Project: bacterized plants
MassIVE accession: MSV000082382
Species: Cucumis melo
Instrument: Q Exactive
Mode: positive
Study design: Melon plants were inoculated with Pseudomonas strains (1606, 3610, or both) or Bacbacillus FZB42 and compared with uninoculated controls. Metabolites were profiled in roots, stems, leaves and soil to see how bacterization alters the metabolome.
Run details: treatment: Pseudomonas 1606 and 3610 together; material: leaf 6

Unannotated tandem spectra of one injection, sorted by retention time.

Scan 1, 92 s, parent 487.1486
90.0997 / 0.01; 98.9756 / 0.04; 105.0278 / 0.01; 124.1091 / 0.01; 125.0072 / 0.01
134.9956 / 0.02; 158.9971 / 0.03; 161.0122 / 0.01; 188.8383 / 0.02; 219.0175 / 0.15
237.0283 / 0.13; 261.0800 / 0.10; 263.2513 / 0.02; 267.0904 / 0.02; 279.0409 / 0.02
279.0909 / 0.24; 285.1008 / 0.02; 297.1004 / 0.20; 303.0894 / 0.02; 315.1112 / 0.02
321.1013 / 0.12; 326.9404 / 0.02; 339.1137 / 0.02; 384.3278 / 0.02; 441.1435 / 1.00
459.1538 / 0.02; 481.8538 / 0.02; 487.1476 / 0.03

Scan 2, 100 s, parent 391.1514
84.0804 / 0.01; 112.8582 / 0.01; 149.0236 / 0.06; 161.0592 / 0.01; 162.0634 / 0.01
179.0545 / 0.01; 204.0630 / 0.11; 206.0422 / 0.11; 220.0574 / 0.01; 221.0671 / 0.05
229.1048 / 0.04; 238.9205 / 0.01; 244.1086 / 0.04; 254.2070 / 0.01; 299.1013 / 0.01
311.1023 / 0.01; 319.1364 / 0.18; 331.1263 / 0.02; 359.1215 / 0.01; 373.0689 / 0.01
373.1392 / 0.05; 391.1528 / 1.00

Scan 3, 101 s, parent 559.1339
84.9598 / 0.03; 93.1242 / 0.03; 98.9755 / 0.12; 110.9754 / 0.06; 116.9861 / 0.03
128.9858 / 0.06; 131.0498 / 0.02; 143.0013 / 0.03; 152.9856 / 0.03; 161.0127 / 0.05
170.9966 / 0.15; 189.0072 / 0.11; 196.1283 / 0.02; 201.0065 / 0.05; 215.8436 / 0.02
219.0179 / 1.00; 237.0061 / 0.05; 237.0284 / 1.00; 255.0189 / 0.03; 273.0275 / 0.04
275.0427 / 0.03; 285.0282 / 0.09; 297.8513 / 0.03; 303.0379 / 0.26; 315.0390 / 0.10
333.0486 / 0.29; 351.0604 / 0.58; 481.1827 / 0.03; 513.1273 / 0.11; 531.1368 / 0.04
559.1302 / 0.05

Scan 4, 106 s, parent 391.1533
109.0321 / 0.01; 133.0647 / 0.01; 149.0235 / 0.10; 162.0630 / 0.02; 179.0551 / 0.02
192.0655 / 0.01; 204.0634 / 0.10; 206.0426 / 0.13; 220.0588 / 0.04; 221.0663 / 0.06
229.1045 / 0.06; 244.1076 / 0.02; 319.1361 / 0.17; 331.1266 / 0.06; 359.1214 / 0.02
373.1373 / 0.06; 391.1530 / 1.00

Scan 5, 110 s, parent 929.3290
232.0713 / 0.09; 274.7929 / 0.02; 317.0841 / 0.18; 425.1419 / 1.00; 527.1741 / 0.84

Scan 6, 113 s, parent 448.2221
75.0443 / 0.02; 85.0287 / 0.04; 87.0440 / 0.02; 90.9987 / 0.02; 123.1378 / 0.02
145.0286 / 0.11; 147.0444 / 0.07; 163.0392 / 1.00; 177.0547 / 0.65; 180.0417 / 0.04
181.0497 / 0.03; 193.0499 / 0.03; 195.0654 / 0.46; 233.1561 / 0.02; 251.0920 / 0.08
251.1276 / 0.02; 269.1021 / 0.28; 269.1316 / 0.02; 269.1408 / 0.02; 307.0828 / 0.02
325.0930 / 0.03

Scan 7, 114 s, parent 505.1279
75.0266 / 0.01; 81.0338 / 0.02; 99.0443 / 0.02; 115.0216 / 0.02; 133.0318 / 0.09
135.0441 / 0.03; 145.0288 / 0.06; 163.0394 / 1.00; 181.0529 / 0.46; 213.0659 / 0.04
287.1107 / 0.09; 307.0826 / 0.04; 325.0909 / 0.03; 343.1285 / 0.02

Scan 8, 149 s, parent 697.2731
138.0554 / 0.07; 160.8451 / 0.06; 163.0383 / 0.11; 193.9040 / 0.05; 243.8657 / 0.05
244.7748 / 0.05; 259.1075 / 0.44; 301.1182 / 0.89; 319.1283 / 1.00; 337.1400 / 0.09
414.5040 / 0.05; 531.3244 / 0.05

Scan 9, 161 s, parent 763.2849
148.0368 / 0.03; 178.0482 / 0.01; 179.0555 / 0.34; 180.0605 / 0.10; 181.0622 / 0.01
204.0645 / 0.08; 234.0741 / 1.00; 248.0900 / 0.14; 249.0938 / 0.06; 250.0499 / 0.01
250.0964 / 0.03; 329.1107 / 0.07; 379.1267 / 0.04; 380.1336 / 0.06; 381.1364 / 0.04
389.1328 / 0.61; 514.9182 / 0.01

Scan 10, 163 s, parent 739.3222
81.8986 / 0.01; 128.8899 / 0.01; 152.0706 / 0.02; 168.9827 / 0.01; 170.0144 / 0.01
172.0391 / 0.02; 182.0815 / 0.05; 194.0822 / 0.01; 204.0660 / 0.30; 226.1078 / 1.00
257.1284 / 0.02; 259.1067 / 0.02; 271.1081 / 0.02; 287.1044 / 0.01; 298.8243 / 0.01
301.1176 / 0.03; 303.1335 / 0.01; 313.1163 / 0.02; 319.1305 / 0.03; 333.1445 / 0.17
335.1229 / 0.02; 341.1150 / 0.11; 345.1467 / 0.01; 357.1436 / 0.03; 371.1244 / 0.02
373.1394 / 0.13; 664.0656 / 0.02; 726.7217 / 0.02

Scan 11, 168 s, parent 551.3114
91.0543 / 0.02; 91.9097 / 0.02; 93.0699 / 0.01; 102.1100 / 0.01; 111.0443 / 0.02
119.0491 / 0.03; 120.0528 / 0.02; 125.0600 / 0.02; 127.0396 / 0.02; 136.0761 / 0.03
147.0442 / 0.67; 148.0475 / 0.32; 149.0502 / 0.10; 151.0393 / 0.29; 163.0395 / 0.15
165.0552 / 0.02; 169.0502 / 0.06; 287.1024 / 0.02; 295.0804 / 0.03; 302.9824 / 0.02
305.1150 / 0.03; 311.1022 / 0.02; 313.0926 / 0.02; 329.6734 / 0.02; 357.1094 / 0.03
389.2513 / 0.06; 551.3054 / 1.00

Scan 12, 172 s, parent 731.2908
163.0397 / 0.04; 177.0549 / 0.09; 179.0557 / 0.07; 218.0802 / 0.02; 259.7202 / 0.02
313.9985 / 0.02; 317.0895 / 0.03; 331.1052 / 0.02; 333.1221 / 0.02; 339.1331 / 0.03
345.1241 / 0.02; 361.0792 / 0.03; 361.1190 / 0.03; 367.1281 / 0.03; 376.1016 / 0.04
377.1126 / 0.02; 389.1120 / 0.10; 455.1827 / 0.04; 466.1750 / 0.04; 470.2082 / 0.02
483.1747 / 0.08; 484.1837 / 0.13; 498.2018 / 0.17; 500.1824 / 0.02; 502.1941 / 0.14
514.1964 / 0.14; 516.2111 / 0.08; 527.1584 / 0.02; 528.1751 / 0.22; 542.1907 / 1.00
543.1944 / 0.08; 544.2094 / 0.03; 574.2164 / 0.58; 667.2375 / 0.07; 699.2609 / 0.17
731.2902 / 0.72
